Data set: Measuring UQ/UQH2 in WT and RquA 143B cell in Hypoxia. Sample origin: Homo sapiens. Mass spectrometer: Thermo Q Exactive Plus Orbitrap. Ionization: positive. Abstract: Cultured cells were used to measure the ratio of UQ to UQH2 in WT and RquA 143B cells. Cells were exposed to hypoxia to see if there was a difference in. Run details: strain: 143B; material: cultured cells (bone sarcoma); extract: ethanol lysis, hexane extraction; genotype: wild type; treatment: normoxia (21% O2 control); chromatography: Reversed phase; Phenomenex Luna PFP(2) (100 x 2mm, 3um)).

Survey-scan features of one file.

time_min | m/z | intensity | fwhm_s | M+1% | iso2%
4.37 | 764.514 | 7.1e4 | 3 | - | -
4.37 | 628.606 | 7.8e4 | 3 | - | -
4.38 | 810.595 | 9.8e4 | 2 | - | -
4.38 | 813.675 | 4.8e4 | 3 | - | -
4.38 | 704.565 | 1.7e5 | 2 | 52 | -
4.38 | 819.628 | 5.4e4 | 1 | - | -
4.39 | 841.615 | 8.0e4 | 2 | 62 | 24
4.39 | 659.548 | 7.2e4 | 1 | 48 | -
4.39 | 795.597 | 4.5e4 | 1 | - | -
4.39 | 623.384 | 4.3e4 | 1 | 44 | -
4.39 | 763.576 | 9.5e4 | 1 | - | -
4.39 | 865.151 | 5.5e4 | 4 | 69 | -
4.39 | 837.630 | 4.5e4 | 1 | - | -
4.40 | 627.419 | 1.5e5 | 1 | 42 | 10
4.40 | 764.535 | 5.3e4 | 1 | - | -
4.40 | 893.677 | 4.6e4 | 3 | 89 | -
4.40 | 711.441 | 6.9e4 | 2 | - | -
4.41 | 616.639 | 6.9e4 | 2 | - | -
4.41 | 726.468 | 4.6e4 | 2 | - | -
4.42 | 677.425 | 6.9e4 | 1 | - | -
4.42 | 649.400 | 1.4e5 | 1 | 44 | -
4.42 | 694.456 | 7.4e4 | 1 | - | -
4.42 | 664.636 | 6.6e4 | 1 | - | -
4.42 | 653.548 | 8.8e4 | 2 | - | -
4.42 | 662.618 | 6.3e4 | 3 | - | -
4.42 | 628.543 | 5.5e4 | 1 | - | -
4.43 | 695.457 | 5.6e4 | 1 | - | -
4.43 | 764.643 | 4.7e4 | 1 | - | -
4.43 | 654.561 | 1.3e5 | 1 | - | -
4.43 | 855.742 | 1.3e5 | 1 | 53 | -
4.43 | 816.695 | 6.6e4 | 1 | - | -
4.43 | 615.622 | 1.3e5 | 1 | - | -
4.43 | 629.554 | 8.8e4 | 3 | - | -
4.43 | 765.875 | 8.0e4 | 1 | - | -
4.43 | 608.576 | 7.2e4 | 6 | - | -
4.43 | 635.526 | 1.3e5 | 1 | - | -
4.43 | 632.521 | 7.7e4 | 1 | - | -
4.43 | 623.427 | 7.4e4 | 1 | - | -
4.43 | 831.573 | 5.7e4 | 1 | - | -
4.43 | 679.477 | 5.3e4 | 1 | - | -
4.43 | 669.542 | 4.3e4 | 1 | - | -
4.43 | 616.573 | 1.2e5 | 1 | - | -
4.43 | 832.922 | 1.1e5 | 1 | - | -
4.43 | 617.498 | 9.7e4 | 1 | - | -
4.43 | 619.525 | 7.1e4 | 1 | - | -
4.43 | 765.809 | 6.3e4 | 1 | - | -
4.43 | 675.504 | 5.4e4 | 1 | - | -
4.44 | 729.536 | 1.1e5 | 1 | - | -
4.44 | 739.841 | 8.2e4 | 1 | - | -
4.44 | 713.566 | 4.9e4 | 1 | - | -
4.44 | 832.991 | 1.4e5 | 2 | - | -
4.44 | 637.480 | 1.4e5 | 2 | - | -
4.44 | 684.595 | 1.2e5 | 1 | - | -
4.44 | 607.256 | 1.2e5 | 1 | - | -
4.44 | 714.515 | 5.8e4 | 1 | - | -
4.44 | 636.516 | 4.2e4 | 1 | - | -
4.44 | 705.582 | 1.7e5 | 1 | - | -
4.44 | 607.564 | 1.3e5 | 2 | - | -
4.44 | 777.568 | 8.3e4 | 1 | - | -
4.44 | 758.855 | 7.1e4 | 1 | - | -
4.44 | 696.570 | 4.0e4 | 0 | - | -
4.44 | 608.249 | 4.5e4 | 1 | - | -
4.44 | 671.548 | 4.0e4 | 1 | - | -
4.44 | 743.576 | 1.7e5 | 6 | - | -
4.44 | 694.565 | 1.3e5 | 6 | - | -
4.44 | 634.511 | 1.0e5 | 1 | - | -
4.44 | 617.407 | 4.1e4 | 2 | - | -
4.45 | 832.335 | 1.3e5 | 3 | - | -
4.45 | 664.465 | 1.1e5 | 1 | - | -
4.45 | 687.607 | 1.1e5 | 2 | - | -
4.45 | 672.596 | 9.8e4 | 2 | - | -
4.45 | 750.564 | 8.9e4 | 1 | - | -
4.45 | 761.301 | 7.9e4 | 1 | - | -
4.45 | 657.503 | 4.2e4 | 1 | - | -
4.45 | 758.350 | 6.3e4 | 1 | - | -
4.45 | 620.491 | 6.2e4 | 2 | - | -
4.45 | 634.510 | 9.4e4 | 3 | - | -
4.45 | 815.570 | 8.4e4 | 2 | - | -
4.45 | 963.557 | 6.2e4 | 1 | - | -
4.45 | 605.620 | 1.6e5 | 2 | - | -
4.45 | 634.630 | 6.6e4 | 3 | - | -
4.45 | 968.712 | 6.4e4 | 1 | - | -
4.45 | 902.613 | 6.1e4 | 1 | - | -
4.45 | 683.213 | 5.8e4 | 1 | - | -
4.45 | 677.508 | 5.7e4 | 2 | - | -
4.45 | 638.475 | 4.4e4 | 1 | - | -
4.45 | 615.494 | 1.2e5 | 1 | 33 | -
4.45 | 830.562 | 8.0e4 | 2 | - | -
4.46 | 969.702 | 4.6e4 | 1 | - | -
4.46 | 626.580 | 9.8e4 | 2 | - | -
4.46 | 668.604 | 1.7e5 | 1 | - | -
4.46 | 994.725 | 1.6e5 | 4 | - | -
4.46 | 628.607 | 1.3e5 | 3 | - | -
4.46 | 973.740 | 9.5e4 | 4 | - | -
4.46 | 726.554 | 8.5e4 | 2 | - | -
4.46 | 602.590 | 8.0e4 | 0 | - | -
4.46 | 801.562 | 6.4e4 | 1 | - | -
4.46 | 875.647 | 5.2e4 | 1 | - | -
4.46 | 725.562 | 1.5e5 | 2 | - | -
4.46 | 856.728 | 6.8e4 | 1 | - | -
4.46 | 601.522 | 6.5e4 | 1 | - | -
4.46 | 869.660 | 5.1e4 | 1 | - | -
4.46 | 731.570 | 1.4e5 | 2 | - | -
4.46 | 655.571 | 1.4e5 | 5 | - | -
4.46 | 788.896 | 1.2e5 | 1 | - | -
4.46 | 841.611 | 9.0e4 | 3 | - | -
4.46 | 954.719 | 6.2e4 | 2 | - | -
4.46 | 904.580 | 5.8e4 | 1 | - | -
4.46 | 603.439 | 5.3e4 | 4 | - | -
4.46 | 902.599 | 5.1e4 | 1 | - | -
4.47 | 773.601 | 1.7e5 | 4 | - | -
4.47 | 972.737 | 1.6e5 | 4 | - | -
4.47 | 678.516 | 9.2e4 | 3 | - | -
4.47 | 842.609 | 8.9e4 | 2 | - | -
4.47 | 760.873 | 1.5e5 | 6 | 52 | -
4.47 | 738.512 | 1.4e5 | 2 | - | -
4.47 | 860.665 | 1.3e5 | 1 | - | -
4.47 | 751.556 | 1.3e5 | 5 | - | -
4.47 | 995.717 | 8.6e4 | 4 | - | -
4.47 | 732.827 | 8.4e4 | 5 | - | -
4.47 | 674.524 | 4.8e4 | 1 | - | -
4.47 | 828.668 | 8.1e4 | 2 | - | -
4.47 | 946.711 | 6.1e4 | 2 | - | -
4.47 | 683.216 | 5.4e4 | 1 | - | -
4.47 | 619.607 | 4.3e4 | 1 | - | -
4.47 | 607.566 | 1.5e5 | 1 | - | -
4.47 | 618.595 | 1.4e5 | 3 | - | -
4.47 | 646.625 | 1.0e5 | 1 | - | -
4.47 | 832.924 | 8.8e4 | 1 | - | -
4.47 | 700.565 | 8.3e4 | 1 | - | -
4.47 | 982.727 | 6.0e4 | 2 | - | -
4.47 | 860.604 | 1.4e5 | 1 | - | -
4.47 | 901.617 | 6.3e4 | 2 | - | -
4.47 | 674.643 | 5.1e4 | 2 | - | -
4.48 | 600.529 | 1.2e5 | 2 | - | -
4.48 | 601.531 | 8.4e4 | 2 | - | -
4.48 | 915.637 | 6.0e4 | 1 | - | -
4.48 | 638.607 | 4.5e4 | 2 | - | -
4.48 | 731.574 | 1.4e5 | 4 | - | -
4.48 | 832.991 | 1.0e5 | 3 | - | -
4.48 | 870.660 | 6.0e4 | 2 | - | -
4.48 | 968.706 | 5.8e4 | 1 | - | -
4.48 | 958.733 | 4.7e4 | 1 | - | -
4.48 | 622.626 | 1.4e5 | 1 | - | -
4.48 | 786.368 | 1.3e5 | 1 | - | -
4.48 | 976.765 | 1.3e5 | 3 | - | -
4.48 | 724.535 | 9.6e4 | 2 | - | -
4.48 | 616.591 | 9.5e4 | 1 | - | -
4.48 | 760.299 | 1.6e5 | 5 | 50 | -
4.48 | 786.299 | 1.1e5 | 1 | - | -
4.48 | 826.694 | 8.4e4 | 1 | - | -
4.48 | 657.505 | 5.2e4 | 3 | - | -
4.48 | 611.435 | 4.7e4 | 1 | - | -
4.49 | 831.705 | 1.1e5 | 2 | - | -
4.49 | 864.657 | 9.4e4 | 2 | - | -
4.49 | 861.674 | 8.5e4 | 1 | - | -
4.49 | 750.539 | 1.1e5 | 2 | - | -
4.49 | 697.564 | 6.7e4 | 2 | - | -
4.49 | 747.430 | 4.2e4 | 2 | - | -
4.49 | 857.578 | 1.1e5 | 1 | - | -
4.49 | 853.689 | 1.7e5 | 2 | 37 | -
4.49 | 709.542 | 1.3e5 | 5 | - | -
4.49 | 671.548 | 1.0e5 | 2 | - | -
4.49 | 998.732 | 8.5e4 | 4 | - | -
4.49 | 869.653 | 8.3e4 | 1 | - | -
4.49 | 758.352 | 8.2e4 | 1 | - | -
4.49 | 885.644 | 8.1e4 | 2 | - | -
4.49 | 625.633 | 1.2e5 | 2 | - | -
4.49 | 652.558 | 9.7e4 | 1 | - | -
4.49 | 983.692 | 8.3e4 | 2 | - | -
4.49 | 840.576 | 5.8e4 | 1 | - | -
4.49 | 715.648 | 5.6e4 | 2 | - | -
4.49 | 620.532 | 5.5e4 | 1 | - | -
4.49 | 884.606 | 4.2e4 | 1 | - | -
4.50 | 738.533 | 1.8e5 | 2 | - | -
4.50 | 815.554 | 1.4e5 | 3 | - | -
4.50 | 713.538 | 5.5e4 | 1 | - | -
4.50 | 683.523 | 4.4e4 | 1 | - | -
4.50 | 731.563 | 1.0e5 | 2 | - | -
4.50 | 653.552 | 6.6e4 | 2 | - | -
4.50 | 773.584 | 1.3e5 | 1 | - | -
4.50 | 725.566 | 1.3e5 | 2 | - | -
4.50 | 715.528 | 1.1e5 | 3 | - | -
4.50 | 607.553 | 1.1e5 | 2 | - | -
4.50 | 842.597 | 9.4e4 | 2 | - | -
4.50 | 841.600 | 6.0e4 | 1 | - | -
4.50 | 609.509 | 4.9e4 | 3 | - | -
4.50 | 608.513 | 1.3e5 | 3 | - | -
4.50 | 697.576 | 1.2e5 | 2 | 52 | -
4.50 | 714.522 | 1.1e5 | 4 | - | -
4.50 | 787.490 | 7.0e4 | 2 | - | -
4.50 | 670.544 | 6.9e4 | 3 | - | -
4.50 | 760.822 | 6.2e4 | 1 | - | -
4.50 | 682.639 | 6.1e4 | 1 | - | -
4.50 | 758.854 | 5.7e4 | 1 | - | -
4.50 | 723.579 | 4.2e4 | 1 | - | -
4.50 | 615.585 | 1.8e5 | 3 | - | -
4.50 | 634.538 | 1.5e5 | 1 | - | -
4.50 | 603.535 | 1.4e5 | 5 | - | -
4.50 | 777.547 | 1.3e5 | 1 | - | -
4.50 | 714.656 | 1.3e5 | 1 | - | -
4.50 | 711.547 | 1.0e5 | 3 | - | -
4.50 | 616.572 | 8.6e4 | 1 | - | -
4.50 | 656.588 | 6.6e4 | 2 | - | -
4.50 | 672.610 | 6.3e4 | 1 | - | -
4.50 | 676.544 | 5.0e4 | 1 | - | -
4.51 | 635.542 | 1.1e5 | 3 | - | -
4.51 | 677.514 | 5.1e4 | 3 | - | -
4.51 | 644.504 | 1.2e5 | 2 | - | -
4.51 | 838.608 | 1.1e5 | 1 | - | -
4.51 | 674.521 | 5.9e4 | 1 | - | -
4.51 | 732.284 | 5.0e4 | 1 | - | -
4.51 | 695.561 | 1.6e5 | 2 | 40 | -
4.51 | 705.535 | 1.2e5 | 2 | - | -
4.51 | 645.511 | 8.7e4 | 1 | - | -
4.51 | 654.477 | 7.3e4 | 1 | - | -
4.51 | 683.510 | 4.6e4 | 1 | - | -
4.51 | 673.503 | 1.5e5 | 1 | - | -
4.51 | 655.472 | 9.9e4 | 3 | - | -
4.51 | 601.481 | 9.7e4 | 1 | - | -
4.51 | 714.634 | 8.5e4 | 1 | - | -
4.51 | 622.540 | 6.9e4 | 2 | - | -
4.51 | 633.631 | 6.8e4 | 1 | - | -
4.51 | 654.468 | 6.0e4 | 1 | - | -
4.51 | 733.452 | 4.3e4 | 1 | - | -
4.51 | 654.577 | 7.5e4 | 1 | - | -
4.51 | 801.547 | 4.5e4 | 1 | - | -
4.51 | 678.478 | 4.4e4 | 2 | - | -
4.51 | 741.459 | 4.1e4 | 2 | - | -
4.52 | 824.562 | 7.8e4 | 2 | 40 | -
4.52 | 815.688 | 7.4e4 | 2 | - | -
4.52 | 691.643 | 6.1e4 | 2 | - | -
4.52 | 641.470 | 5.5e4 | 1 | - | -
4.52 | 645.523 | 6.8e4 | 1 | - | -
4.52 | 611.602 | 1.1e5 | 6 | - | -
4.52 | 604.516 | 9.8e4 | 3 | - | -
4.52 | 711.558 | 4.9e4 | 2 | - | -
4.52 | 751.571 | 5.9e4 | 1 | - | -
4.53 | 814.544 | 1.2e5 | 3 | - | -
4.53 | 933.514 | 8.8e4 | 2 | 69 | 36
4.53 | 928.561 | 5.9e4 | 2 | 78 | -
4.53 | 625.440 | 9.2e4 | 2 | 58 | -
4.53 | 696.469 | 7.0e4 | 2 | 42 | -
4.53 | 724.517 | 6.4e4 | 2 | - | -
4.53 | 682.476 | 5.0e4 | 1 | - | -
4.53 | 623.386 | 5.0e4 | 3 | - | -
4.54 | 679.445 | 1.2e5 | 2 | - | -
4.54 | 683.407 | 5.1e4 | 1 | 50 | -
4.54 | 628.482 | 4.8e4 | 1 | 43 | -
4.54 | 633.646 | 4.8e4 | 1 | - | -
4.54 | 730.551 | 5.5e4 | 1 | - | -
4.54 | 637.537 | 4.4e4 | 3 | - | -
4.54 | 621.408 | 4.2e4 | 3 | - | -
4.54 | 619.603 | 9.3e4 | 1 | - | -
4.54 | 678.459 | 7.4e4 | 2 | - | -
4.54 | 609.592 | 8.7e4 | 3 | - | -
4.54 | 602.593 | 6.4e4 | 4 | - | -
4.55 | 601.582 | 8.9e4 | 3 | - | -
4.55 | 629.610 | 4.9e4 | 2 | - | -
4.55 | 845.651 | 4.7e4 | 3 | - | -
4.55 | 665.482 | 6.3e4 | 1 | - | -
4.56 | 764.526 | 1.2e5 | 1 | - | -
4.56 | 799.541 | 6.8e4 | 6 | 58 | -
4.56 | 825.550 | 5.0e4 | 3 | - | -
4.56 | 672.618 | 4.3e4 | 1 | - | -
4.56 | 961.792 | 4.3e4 | 3 | 42 | -
4.56 | 627.590 | 1.3e5 | 2 | - | -
4.56 | 662.593 | 6.6e4 | 2 | - | -
4.56 | 672.607 | 6.2e4 | 2 | - | -
4.57 | 660.589 | 5.0e4 | 2 | - | -
4.57 | 670.619 | 9.6e4 | 2 | 47 | -
4.57 | 652.608 | 7.7e4 | 2 | - | -
4.57 | 609.506 | 4.8e4 | 2 | - | -
4.57 | 764.518 | 1.6e5 | 3 | 44 | -
4.57 | 620.603 | 8.4e4 | 3 | 36 | 21
4.57 | 605.550 | 7.2e4 | 3 | - | -
4.57 | 730.565 | 7.0e4 | 4 | 50 | -
4.57 | 643.433 | 6.4e4 | 2 | 36 | -
4.57 | 606.559 | 4.7e4 | 2 | - | -
4.57 | 682.648 | 4.7e4 | 2 | 43 | -
4.57 | 702.547 | 4.7e4 | 4 | - | -
4.57 | 608.582 | 4.5e4 | 6 | - | -
4.57 | 817.582 | 4.5e4 | 4 | - | -
4.57 | 714.524 | 4.2e4 | 2 | - | -
4.58 | 806.566 | 1.7e5 | 4 | - | -
4.58 | 622.503 | 1.5e5 | 2 | 48 | 16
4.58 | 631.469 | 9.9e4 | 2 | - | -
4.58 | 649.522 | 9.8e4 | 1 | 51 | -
4.58 | 628.616 | 9.5e4 | 2 | 45 | -
4.58 | 790.563 | 8.8e4 | 3 | - | -
4.58 | 605.453 | 8.1e4 | 2 | 39 | -
4.58 | 658.651 | 5.5e4 | 2 | 45 | -
4.58 | 705.595 | 4.3e4 | 3 | - | -
4.58 | 760.301 | 4.1e4 | 3 | - | -
4.58 | 610.528 | 7.3e4 | 2 | 43 | -
4.58 | 648.632 | 6.2e4 | 2 | 33 | -
4.58 | 647.624 | 4.5e4 | 2 | - | -
4.58 | 624.600 | 4.7e4 | 3 | 41 | -
4.58 | 641.507 | 1.5e5 | 2 | 49 | 14
4.58 | 650.641 | 1.2e5 | 6 | - | -
4.58 | 876.672 | 8.2e4 | 3 | 62 | -
4.58 | 636.553 | 7.3e4 | 2 | 45 | -
4.58 | 657.486 | 5.2e4 | 2 | - | -
4.59 | 807.589 | 8.2e4 | 3 | - | -
4.59 | 619.517 | 4.4e4 | 2 | - | -
4.59 | 689.619 | 4.1e4 | 3 | - | -
4.59 | 633.639 | 1.3e5 | 7 | - | -
4.60 | 615.624 | 1.6e5 | 5 | - | -
4.60 | 677.568 | 9.9e4 | 2 | - | -
4.60 | 679.446 | 1.2e5 | 2 | - | -
4.60 | 696.470 | 5.2e4 | 2 | 42 | -
4.60 | 678.580 | 4.2e4 | 1 | - | -
4.61 | 601.565 | 1.4e5 | 2 | 61 | -
4.61 | 689.503 | 6.8e4 | 2 | - | -
4.61 | 604.611 | 9.6e4 | 4 | - | -
4.61 | 689.508 | 7.4e4 | 2 | - | -
4.61 | 618.564 | 7.3e4 | 3 | 46 | -
4.62 | 833.577 | 9.6e4 | 2 | - | -
4.62 | 606.573 | 6.2e4 | 1 | - | -
4.62 | 616.624 | 8.4e4 | 3 | 25 | -
4.62 | 625.476 | 8.4e4 | 2 | 49 | -
4.62 | 611.595 | 8.2e4 | 2 | - | -
4.62 | 600.601 | 5.8e4 | 2 | - | -
4.62 | 724.508 | 9.1e4 | 3 | 40 | -
4.62 | 753.546 | 6.4e4 | 3 | - | -
4.62 | 676.608 | 4.4e4 | 1 | - | -
4.63 | 798.545 | 1.6e5 | 2 | 48 | -
4.63 | 806.574 | 1.5e5 | 3 | - | -
4.63 | 767.575 | 1.1e5 | 1 | - | -
4.63 | 629.552 | 5.5e4 | 1 | - | -
4.63 | 729.535 | 5.3e4 | 1 | - | -
4.64 | 820.605 | 1.4e5 | 4 | - | -
4.64 | 798.557 | 6.9e4 | 1 | - | -
4.64 | 654.577 | 6.0e4 | 3 | - | -
4.64 | 773.590 | 1.6e5 | 2 | - | -
4.64 | 765.567 | 1.5e5 | 2 | - | -
4.64 | 664.022 | 6.2e4 | 3 | - | -
4.64 | 790.569 | 6.6e4 | 2 | - | -
4.64 | 663.957 | 4.8e4 | 2 | - | -
4.64 | 824.546 | 9.0e4 | 7 | - | -
4.64 | 761.731 | 4.1e4 | 2 | - | -
4.64 | 663.089 | 1.1e5 | 2 | 53 | -
4.65 | 775.568 | 9.8e4 | 2 | - | -
4.65 | 806.408 | 6.7e4 | 2 | - | -
4.65 | 825.566 | 5.2e4 | 2 | - | -
4.65 | 634.635 | 5.0e4 | 3 | - | -
4.65 | 680.240 | 1.1e5 | 3 | - | -
4.65 | 776.562 | 9.2e4 | 7 | - | -
4.65 | 772.592 | 8.2e4 | 2 | - | -
4.65 | 833.593 | 7.3e4 | 1 | - | -
4.65 | 807.407 | 6.4e4 | 2 | - | -
4.65 | 647.422 | 4.7e4 | 1 | - | -
4.65 | 732.941 | 8.5e4 | 2 | 54 | -
4.65 | 976.772 | 5.7e4 | 4 | - | -
4.65 | 708.261 | 4.0e4 | 3 | - | -
4.65 | 892.694 | 7.5e4 | 5 | - | -
4.65 | 662.956 | 6.7e4 | 1 | - | -
4.65 | 749.573 | 6.6e4 | 3 | - | -
4.65 | 824.564 | 5.2e4 | 1 | - | -
4.65 | 721.498 | 1.6e5 | 3 | - | -
4.65 | 838.582 | 6.1e4 | 4 | - | -
4.65 | 605.548 | 5.5e4 | 2 | - | -
4.65 | 633.413 | 4.8e4 | 3 | - | -
4.65 | 606.571 | 4.8e4 | 1 | - | -
4.66 | 704.404 | 1.6e5 | 2 | - | -
4.66 | 824.544 | 8.3e4 | 2 | - | -
4.66 | 648.435 | 5.6e4 | 2 | - | -
4.66 | 761.872 | 5.2e4 | 13 | - | -
4.66 | 808.420 | 4.8e4 | 3 | - | -
4.66 | 893.696 | 5.6e4 | 4 | - | -
4.67 | 765.554 | 9.5e4 | 1 | - | -
4.67 | 605.540 | 4.3e4 | 1 | - | -
4.67 | 832.557 | 4.3e4 | 1 | - | -
4.67 | 833.580 | 1.1e5 | 1 | - | -
4.68 | 798.537 | 1.5e5 | 2 | - | -
4.68 | 704.413 | 5.4e4 | 1 | - | -
4.68 | 679.452 | 4.8e4 | 1 | - | -
4.68 | 615.623 | 1.3e5 | 1 | - | -
4.68 | 800.551 | 4.6e4 | 1 | - | -
4.68 | 762.204 | 4.4e4 | 2 | 52 | -
4.68 | 847.661 | 5.1e4 | 2 | - | -
4.69 | 816.712 | 1.5e5 | 2 | 47 | -
4.69 | 790.552 | 8.0e4 | 1 | - | -
4.69 | 832.670 | 6.8e4 | 3 | - | -
4.69 | 761.209 | 5.6e4 | 2 | - | -
4.69 | 677.569 | 1.1e5 | 2 | 40 | -
4.69 | 760.209 | 6.3e4 | 1 | - | -
4.69 | 975.748 | 4.3e4 | 1 | - | -
4.69 | 798.550 | 1.1e5 | 1 | - | -
4.69 | 604.526 | 9.5e4 | 1 | - | -
4.69 | 647.449 | 4.0e4 | 2 | - | -
4.70 | 749.587 | 1.2e5 | 3 | - | -
4.70 | 862.616 | 9.2e4 | 3 | - | -
4.70 | 655.555 | 8.4e4 | 1 | - | -
4.70 | 827.724 | 7.3e4 | 3 | - | -
4.70 | 975.753 | 5.1e4 | 2 | - | -
4.70 | 605.536 | 1.7e5 | 2 | - | -
4.70 | 804.584 | 1.6e5 | 3 | 58 | -
4.70 | 819.602 | 1.4e5 | 4 | - | -
4.70 | 799.555 | 5.8e4 | 1 | - | -
